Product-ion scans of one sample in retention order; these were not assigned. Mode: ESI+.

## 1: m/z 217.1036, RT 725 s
217.103,1.00  189.110,0.06  136.111,0.05

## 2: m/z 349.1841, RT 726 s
349.187,1.00  303.035,0.05  209.118,0.16  126.973,0.14

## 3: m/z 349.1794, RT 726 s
347.169,1.00  323.969,0.69

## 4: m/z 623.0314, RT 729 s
623.031,1.00  558.016,0.54  541.013,0.15  540.006,0.93  477.987,0.39  475.992,0.18  455.982,0.20  415.968,0.12  393.969,0.23  351.958,0.10  331.955,0.13  289.948,0.12  287.947,0.10  167.997,0.09

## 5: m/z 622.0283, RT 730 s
622.029,1.00  558.018,0.05  541.004,0.02  540.005,0.12  477.984,0.07  475.991,0.03  455.983,0.03  415.972,0.03  413.977,0.03  395.958,0.02  393.969,0.04  351.952,0.02  331.948,0.02  274.928,0.01

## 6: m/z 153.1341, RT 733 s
153.135,1.00  139.086,0.07  137.107,0.08  136.086,0.07  135.070,0.08  125.099,0.10  124.087,0.08  123.061,0.08  122.069,0.08  111.089,0.13  111.059,0.07  110.075,0.21  98.084,0.08  96.082,0.09

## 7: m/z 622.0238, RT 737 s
558.034,0.32  541.030,0.23  540.030,1.00  539.917,0.17  539.857,0.14  478.002,0.45  477.961,0.26  476.013,0.23  475.970,0.14  456.001,0.33  415.984,0.31  413.993,0.27  393.979,0.29  269.940,0.20

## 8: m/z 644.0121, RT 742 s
588.622,0.61  546.677,0.84  469.162,0.81  417.741,0.77  347.046,0.64  325.804,0.61  309.800,0.61  293.087,0.84  289.880,0.90  278.808,0.90  200.995,0.98  180.100,1.00  131.934,0.79  109.904,0.72

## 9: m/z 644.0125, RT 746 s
644.018,1.00  622.177,0.10  582.027,0.13  523.683,0.11  522.847,0.14  476.174,0.11  422.766,0.11  365.956,0.14  359.780,0.12  268.886,0.16  255.010,0.12  232.926,0.11  154.949,0.12  109.100,0.13

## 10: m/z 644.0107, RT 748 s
644.010,1.00  508.832,0.09  467.239,0.12  412.989,0.09  380.791,0.10  378.855,0.11  370.808,0.09  282.901,0.09  269.185,0.10  266.909,0.10  261.924,0.10  238.864,0.11  212.063,0.14  107.130,0.11

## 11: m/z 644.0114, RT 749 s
644.003,1.00  538.014,0.20  519.343,0.21  513.216,0.15  491.690,0.15  465.723,0.18  420.411,0.18  383.750,0.17  266.919,0.15  264.875,0.15  232.922,0.14  226.894,0.15  214.918,0.33  172.993,0.20

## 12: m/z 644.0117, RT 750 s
644.004,1.00  641.057,0.09  539.993,0.08  538.020,0.08  527.732,0.07  445.139,0.07  402.855,0.10  389.895,0.08  372.732,0.07  261.927,0.08  259.885,0.09  230.877,0.09  214.916,0.17  189.044,0.10

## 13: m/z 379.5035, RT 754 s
375.955,0.16  357.017,0.16  328.984,0.16  320.984,0.18  318.797,0.18  313.214,0.18  297.965,0.19  278.334,0.19  248.924,0.15  204.895,0.25  187.932,0.22  151.950,0.17  133.968,0.18  115.958,1.00

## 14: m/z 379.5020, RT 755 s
353.919,0.14  349.997,0.19  293.916,0.16  287.971,0.17  280.837,0.17  279.985,0.14  278.835,0.21  278.797,0.14  268.822,0.13  243.929,0.15  230.892,0.14  126.967,0.14  115.960,1.00  113.965,0.15

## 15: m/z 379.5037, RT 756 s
338.840,0.21  331.949,0.21  328.979,0.24  327.984,0.20  313.942,0.22  307.981,0.20  288.985,0.20  277.965,0.47  266.907,0.27  254.833,0.20  241.940,0.23  133.967,0.32  115.958,1.00  113.958,0.37

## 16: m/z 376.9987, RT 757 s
338.002,0.18  331.942,0.17  316.949,0.19  306.971,0.16  295.978,0.17  280.997,0.17  277.957,0.40  268.815,0.19  230.882,0.18  229.939,0.19  134.966,0.19  133.969,0.41  117.954,0.19  115.959,1.00

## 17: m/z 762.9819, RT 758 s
739.963,0.20  722.957,0.22  721.952,0.44  720.978,0.10  705.989,0.10  695.969,0.31  678.979,0.19  677.961,1.00  677.844,0.08  675.956,0.17  602.018,0.32  540.018,0.15  478.978,0.07  230.888,0.08

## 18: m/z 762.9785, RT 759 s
739.966,0.26  722.952,0.15  721.950,0.48  720.968,0.07  719.966,0.09  697.981,0.08  695.970,0.27  678.967,0.10  677.964,1.00  675.954,0.10  673.962,0.07  602.019,0.35  540.012,0.16  477.976,0.11

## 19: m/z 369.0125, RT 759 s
329.171,0.55  328.997,1.00  298.844,0.53  289.973,0.83  284.819,0.98  280.989,0.49  280.825,0.48  279.973,0.50  268.974,0.58  228.112,0.52  217.888,0.74  195.894,0.51  121.064,0.63  120.977,0.57

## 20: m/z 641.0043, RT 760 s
641.008,0.55  634.191,0.57  634.140,0.49  622.037,0.37  602.028,1.00  573.499,0.43  570.329,0.47  558.013,0.33  541.716,0.35  365.813,0.35  318.874,0.36  270.916,0.52  238.837,0.34  159.962,0.53

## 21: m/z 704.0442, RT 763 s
646.036,0.15  645.005,0.43  644.000,1.00  603.656,0.14  599.949,0.14  582.000,0.14  563.035,0.14  542.701,0.16  541.896,0.14  477.812,0.14  455.976,0.19  394.826,0.20  393.966,0.17  312.769,0.14

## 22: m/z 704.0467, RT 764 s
644.004,1.00  623.030,0.13  622.024,0.27  602.016,0.33  601.959,0.15  577.851,0.12  572.109,0.17  533.940,0.13  469.686,0.12  455.987,0.13  441.720,0.13  416.814,0.15  264.871,0.12  230.899,0.13

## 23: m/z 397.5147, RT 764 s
338.982,0.27  336.987,0.13  331.962,0.18  317.984,0.16  307.982,0.15  298.976,0.22  289.948,0.14  277.966,0.46  243.934,0.14  151.983,0.14  133.968,0.30  116.961,0.16  115.959,1.00  113.965,0.30

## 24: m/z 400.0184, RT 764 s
397.970,0.10  393.970,0.17  375.962,0.11  355.954,0.15  351.959,0.12  329.983,0.10  311.947,0.10  307.971,0.10  298.972,0.17  286.968,0.10  247.933,0.09  133.969,0.37  115.959,1.00  113.961,0.14

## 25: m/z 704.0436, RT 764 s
685.938,0.15  683.574,0.16  674.654,0.13  644.111,0.14  644.032,1.00  643.969,0.43  622.030,0.22  439.720,0.19  404.753,0.12  400.816,0.13  389.747,0.13  230.887,0.15  220.856,0.20  198.986,0.14

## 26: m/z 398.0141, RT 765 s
395.968,0.10  393.980,0.11  357.957,0.08  353.962,0.09  348.989,0.08  329.966,0.09  328.972,0.12  307.964,0.09  298.981,0.09  277.974,0.11  151.987,0.10  133.975,0.34  116.969,0.11  115.962,1.00

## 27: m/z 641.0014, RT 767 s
641.004,0.14  622.036,0.25  602.911,0.19  602.071,0.20  602.021,1.00  586.073,0.15  582.014,0.23  559.883,0.41  541.633,0.17  521.674,0.14  488.970,0.16  419.267,0.14  383.854,0.16  272.779,0.14

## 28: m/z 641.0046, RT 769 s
640.997,0.15  622.035,0.14  602.204,0.13  602.031,1.00  552.686,0.11  540.013,0.11  524.676,0.13  518.010,0.11  517.944,0.11  463.074,0.14  451.257,0.14  415.964,0.17  214.920,0.14  204.890,0.13

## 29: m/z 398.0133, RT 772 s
393.998,0.09  393.977,0.07  327.978,0.14  317.002,0.17  308.975,0.09  307.981,0.08  298.979,0.11  295.985,0.10  294.972,0.07  287.946,0.07  136.956,0.12  133.970,0.34  115.958,1.00  113.959,0.21

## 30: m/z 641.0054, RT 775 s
610.587,0.13  603.033,0.30  602.018,1.00  582.009,0.29  550.635,0.12  529.093,0.17  519.981,0.13  495.803,0.11  474.005,0.13  447.944,0.15  425.990,0.12  328.000,0.12  300.983,0.15  220.936,0.14

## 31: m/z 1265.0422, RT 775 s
1112.353,0.04  1083.337,0.03  1045.548,0.03  873.149,0.04  841.861,0.04  770.113,0.03  711.927,0.05  694.716,0.04  672.557,0.04  645.000,0.15  644.011,1.00  622.020,0.10  605.635,0.03  603.812,0.05

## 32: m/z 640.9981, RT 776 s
603.242,0.45  602.036,1.00  601.959,0.37  601.924,0.48  582.967,0.44  570.471,0.59  532.744,0.49  476.270,0.49  301.206,0.41  299.218,0.48  268.889,0.52  240.889,0.59  219.108,0.45  163.046,0.59

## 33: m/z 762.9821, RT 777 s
739.978,0.19  722.989,0.11  722.936,0.10  721.945,0.38  695.971,0.62  677.962,1.00  675.974,0.13  657.951,0.13  622.018,0.12  603.013,0.14  602.022,0.16  539.994,0.13  502.000,0.10  332.937,0.09

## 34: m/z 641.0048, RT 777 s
641.001,0.32  617.995,0.11  603.013,0.13  602.018,1.00  564.770,0.11  541.052,0.10  540.025,0.13  477.791,0.12  374.014,0.09  372.724,0.12  350.895,0.10  318.810,0.13  302.816,0.10  234.974,0.12

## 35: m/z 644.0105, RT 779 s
644.001,1.00  639.977,0.06  623.019,0.06  602.025,0.30  564.021,0.06  562.015,0.11  537.674,0.06  519.018,0.06  457.347,0.07  456.007,0.07  453.990,0.07  442.347,0.06  436.949,0.06  351.972,0.07

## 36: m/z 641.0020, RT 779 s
641.007,0.43  637.994,0.27  603.022,0.39  602.124,0.18  602.018,1.00  580.877,0.18  574.012,0.19  562.010,0.27  530.764,0.20  518.015,0.28  438.770,0.16  320.983,0.19  264.857,0.28  188.008,0.16

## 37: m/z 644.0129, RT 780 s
644.010,1.00  640.979,0.10  602.026,0.45  582.012,0.19  547.908,0.12  540.018,0.12  538.003,0.22  514.839,0.10  506.743,0.13  463.974,0.13  461.796,0.14  427.353,0.14  331.990,0.14  331.949,0.10

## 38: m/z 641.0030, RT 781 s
618.009,0.18  602.019,1.00  601.959,0.30  597.957,0.13  581.999,0.15  566.697,0.15  558.712,0.13  540.690,0.16  540.016,0.29  518.009,0.22  486.732,0.19  445.693,0.17  402.737,0.19  248.988,0.18

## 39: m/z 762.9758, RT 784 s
741.024,0.16  740.002,0.16  722.977,0.32  721.974,0.71  705.984,0.23  695.980,0.38  679.960,0.13  678.980,0.24  678.927,0.12  677.988,1.00  677.915,0.44  622.032,0.18  602.031,0.25  373.973,0.15

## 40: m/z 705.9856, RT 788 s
686.022,0.17  685.910,0.21  644.113,0.24  644.035,1.00  610.745,0.19  603.032,0.18  581.925,0.12  540.007,0.12  519.728,0.10  517.982,0.13  355.044,0.11  311.877,0.12  248.972,0.14  186.900,0.14

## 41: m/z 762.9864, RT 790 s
739.952,0.17  721.933,1.00  695.955,0.47  677.954,0.68  677.911,0.59  675.913,0.19  675.693,0.15  657.932,0.28  602.253,0.16  602.008,0.37  540.252,0.19  539.999,0.32  522.013,0.20  456.976,0.36

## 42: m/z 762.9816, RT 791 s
739.962,0.26  722.951,0.19  721.954,1.00  719.968,0.26  706.002,0.23  696.980,0.14  695.978,0.54  677.971,0.90  675.970,0.13  622.038,0.31  603.036,0.19  602.034,0.40  234.872,0.13  140.068,0.13

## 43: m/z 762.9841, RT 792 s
739.990,0.25  721.952,0.67  719.967,0.12  705.985,0.18  695.980,0.34  678.954,0.14  677.969,1.00  623.027,0.13  622.051,0.13  611.055,0.13  602.027,0.37  518.007,0.13  502.009,0.19  140.068,0.12

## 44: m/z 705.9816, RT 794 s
705.977,0.63  687.943,0.13  648.109,0.18  645.993,0.13  645.049,0.12  643.995,1.00  622.055,0.21  617.980,0.15  602.020,0.57  559.732,0.14  553.959,0.14  515.935,0.13  499.098,0.11  288.933,0.15

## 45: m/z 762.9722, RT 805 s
739.973,0.32  721.966,0.43  721.926,0.23  721.827,0.39  721.770,0.23  705.955,0.16  695.978,0.31  695.933,0.18  677.951,1.00  602.045,0.31  602.010,0.30  601.965,0.20  538.025,0.14  140.059,0.20

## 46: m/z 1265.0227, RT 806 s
1153.162,0.09  1115.248,0.08  1109.313,0.07  1026.797,0.08  662.834,0.08  645.984,0.11  645.027,0.11  643.994,1.00  622.004,0.13  605.781,0.07  599.006,0.09  594.823,0.08  446.701,0.07  422.798,0.07

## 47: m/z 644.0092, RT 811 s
639.963,0.51  602.008,1.00  601.907,0.71  599.947,0.89  582.011,0.63  581.897,0.54  562.682,0.57  562.028,0.54  499.991,0.60  484.739,0.90  462.916,0.55  435.989,0.52  358.906,0.72  165.940,0.52

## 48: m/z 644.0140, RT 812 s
644.019,1.00  641.989,0.10  639.962,0.15  623.913,0.10  603.083,0.11  602.015,0.70  601.948,0.31  599.883,0.15  517.952,0.10  456.226,0.10  436.030,0.10  373.947,0.10  267.972,0.12  196.918,0.09

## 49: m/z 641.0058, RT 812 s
631.508,0.28  603.046,0.80  602.976,0.23  602.050,0.58  602.003,1.00  601.922,0.31  582.025,0.21  555.921,0.30  254.931,0.25

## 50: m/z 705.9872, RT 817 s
705.981,0.71  645.021,0.39  644.009,1.00  627.937,0.14  622.026,0.28  608.834,0.17  603.015,0.26  602.023,0.41  584.954,0.13  499.731,0.11  449.934,0.15  449.892,0.18  401.728,0.14  373.961,0.13

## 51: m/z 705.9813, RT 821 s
705.974,1.00  685.996,0.15  678.961,0.14  660.962,0.15  645.015,0.38  644.005,0.45  622.019,0.17  619.975,0.22  604.017,0.17  603.007,0.14  602.012,0.48  478.012,0.14  407.726,0.17  218.027,0.18

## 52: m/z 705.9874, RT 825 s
689.999,0.12  685.948,0.09  645.030,0.21  644.897,0.11  644.867,0.11  644.018,1.00  643.938,0.26  603.036,0.12  602.026,0.53  583.020,0.16  577.732,0.10  573.951,0.12  540.020,0.09  431.226,0.12

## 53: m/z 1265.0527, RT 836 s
1155.660,0.10  863.027,0.08  645.964,0.09  645.038,0.22  644.994,0.27  644.037,0.89  644.004,1.00  643.921,0.13  623.002,0.10  615.331,0.08  611.680,0.07  575.656,0.09  574.100,0.10  337.113,0.07

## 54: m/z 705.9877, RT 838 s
685.983,0.24  678.971,0.15  677.981,0.16  660.944,0.13  646.968,0.14  645.009,0.47  644.804,0.14  644.011,1.00  643.945,0.56  643.861,0.38  643.794,0.17  603.031,0.14  602.024,0.21  555.199,0.15

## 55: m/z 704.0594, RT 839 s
681.428,0.11  666.964,0.15  663.913,0.13  645.014,0.13  644.006,1.00  622.025,0.15  602.069,0.28  602.032,0.12  586.963,0.16  560.767,0.17  478.013,0.14  458.814,0.11  394.008,0.16  390.318,0.12

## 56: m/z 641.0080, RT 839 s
603.033,0.31  602.955,0.13  602.027,1.00  586.028,0.12  582.128,0.11  582.018,0.17  563.006,0.14  540.032,0.12  537.982,0.11  525.876,0.12  519.029,0.16  455.987,0.12  449.751,0.14  280.976,0.15

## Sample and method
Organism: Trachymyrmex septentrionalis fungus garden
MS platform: maXis
Preparation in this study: Fungus gardens extracted with dichloromethane:methanol 2:1; UltiMate 3000 UPLC, Kinetex C18 1.7 um 50x2.1 mm column, maXis Q-TOF, ESI positive.
Study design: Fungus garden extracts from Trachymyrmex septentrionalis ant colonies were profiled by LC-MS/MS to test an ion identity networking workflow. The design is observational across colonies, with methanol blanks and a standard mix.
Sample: method: reverse phase C18, ESI positive, maXis Q-TOF; material: fungus garden; extract: dichloromethane-methanol 2:1; latitude and longitude as deposited: 34.92 N, 79.35 W
Study: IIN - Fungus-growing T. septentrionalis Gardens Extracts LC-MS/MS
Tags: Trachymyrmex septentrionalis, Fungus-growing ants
